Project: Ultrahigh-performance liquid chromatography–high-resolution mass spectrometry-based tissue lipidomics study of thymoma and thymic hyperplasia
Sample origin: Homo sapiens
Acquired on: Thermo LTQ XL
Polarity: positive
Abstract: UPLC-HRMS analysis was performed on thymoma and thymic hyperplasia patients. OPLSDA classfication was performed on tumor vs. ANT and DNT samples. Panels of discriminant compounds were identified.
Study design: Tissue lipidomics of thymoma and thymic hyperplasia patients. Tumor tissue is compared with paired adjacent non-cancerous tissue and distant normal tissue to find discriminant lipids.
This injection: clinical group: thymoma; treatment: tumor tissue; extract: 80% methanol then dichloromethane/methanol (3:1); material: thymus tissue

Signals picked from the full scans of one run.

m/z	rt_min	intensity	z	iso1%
635.617	9.86	7.0e3	-	-
776.615	9.88	2.1e4	1	48
826.629	9.89	6.9e3	-	-
145.169	9.91	6.0e4	-	-
144.101	9.91	1.5e4	-	-
460.267	9.93	7.7e3	-	-
123.055	9.94	4.5e4	-	-
151.096	9.94	7.6e3	-	-
223.148	9.94	5.8e3	-	-
143.154	9.94	5.7e3	-	-
122.096	9.96	6.2e3	-	-
104.106	9.98	1.3e4	-	-
324.216	10.00	1.3e4	-	-
221.060	10.00	7.4e3	-	-
786.578	10.00	7.0e3	-	-
908.618	10.03	7.9e3	-	-
553.536	10.08	6.6e3	-	-
796.601	10.08	5.6e3	-	-
196.816	10.10	1.1e4	-	-
812.539	10.12	1.5e4	-	-
770.569	10.13	3.0e4	1	55
790.599	10.13	1.0e4	-	-
812.474	10.13	6.0e3	-	-
812.578	10.15	4.3e4	1	48
835.665	10.15	2.7e4	1	44
816.624	10.15	1.4e4	-	-
196.819	10.15	1.2e4	-	-
552.533	10.15	1.1e4	-	-
813.559	10.15	9.8e3	-	-
712.232	10.15	7.7e3	1	51
909.621	10.15	5.6e3	-	-
603.497	10.15	5.5e3	-	-
812.557	10.17	2.2e4	1	41
540.533	10.17	1.7e4	1	32
812.692	10.17	1.5e4	1	49
812.708	10.17	1.0e4	1	50
835.598	10.17	8.7e3	-	-
812.443	10.17	5.6e3	3	91
812.483	10.17	5.4e3	-	-
878.549	10.18	6.7e3	-	-
914.660	10.18	6.4e3	1	64
766.535	10.18	5.8e3	1	38
203.156	10.20	1.0e4	-	-
688.195	10.20	8.6e3	-	-
790.623	10.20	5.4e3	-	-
790.536	10.21	1.7e4	1	39
790.590	10.21	1.6e4	1	42
790.524	10.21	1.1e4	1	58
813.668	10.21	9.8e3	1	36
928.581	10.21	9.5e3	-	-
791.587	10.21	8.3e3	-	-
585.590	10.21	5.4e3	-	-
790.611	10.21	5.3e3	1	36
132.101	10.23	8.6e4	-	-
745.619	10.23	5.6e4	1	41
834.594	10.23	1.5e4	-	-
785.652	10.23	9.2e3	1	57
813.549	10.23	8.6e3	-	-
198.710	10.23	7.2e3	-	-
812.431	10.23	5.9e3	3	88
838.609	10.23	5.3e3	-	-
778.573	10.25	2.3e4	1	49
812.444	10.25	5.6e3	3	87
948.493	10.25	5.3e3	-	-
835.613	10.26	1.8e4	-	-
877.545	10.26	1.4e4	-	-
812.683	10.26	9.5e3	1	74
812.499	10.26	6.5e3	1	55
800.614	10.28	4.8e4	1	40
793.566	10.28	2.4e4	-	-
798.653	10.28	1.8e4	-	-
812.718	10.28	9.4e3	1	48
603.508	10.30	5.4e3	-	-
782.568	10.31	7.3e3	-	-
797.650	10.33	3.7e4	-	-
605.512	10.33	7.5e3	-	-
799.657	10.33	6.0e3	-	-
720.611	10.38	3.2e4	-	-
824.612	10.38	2.1e4	1	53
762.598	10.40	2.2e4	1	45
605.519	10.40	6.0e3	-	-
550.626	10.40	5.7e3	-	-
721.557	10.41	6.0e3	-	-
830.678	10.43	6.6e3	-	-
746.497	10.43	5.3e3	1	57
816.571	10.45	2.2e4	1	50
864.644	10.45	2.1e4	1	56
686.569	10.45	8.0e3	-	-
720.559	10.48	2.4e4	1	40
720.627	10.48	1.9e4	1	43
720.550	10.48	8.7e3	-	-
721.619	10.48	8.6e3	-	-
790.526	10.48	8.0e3	1	41
720.524	10.48	6.0e3	-	-
721.573	10.50	1.1e4	-	-
747.570	10.50	1.0e4	-	-
771.634	10.50	9.6e3	-	-
742.570	10.50	7.5e3	1	53
862.570	10.50	7.5e3	1	49
186.653	10.51	6.3e3	-	-
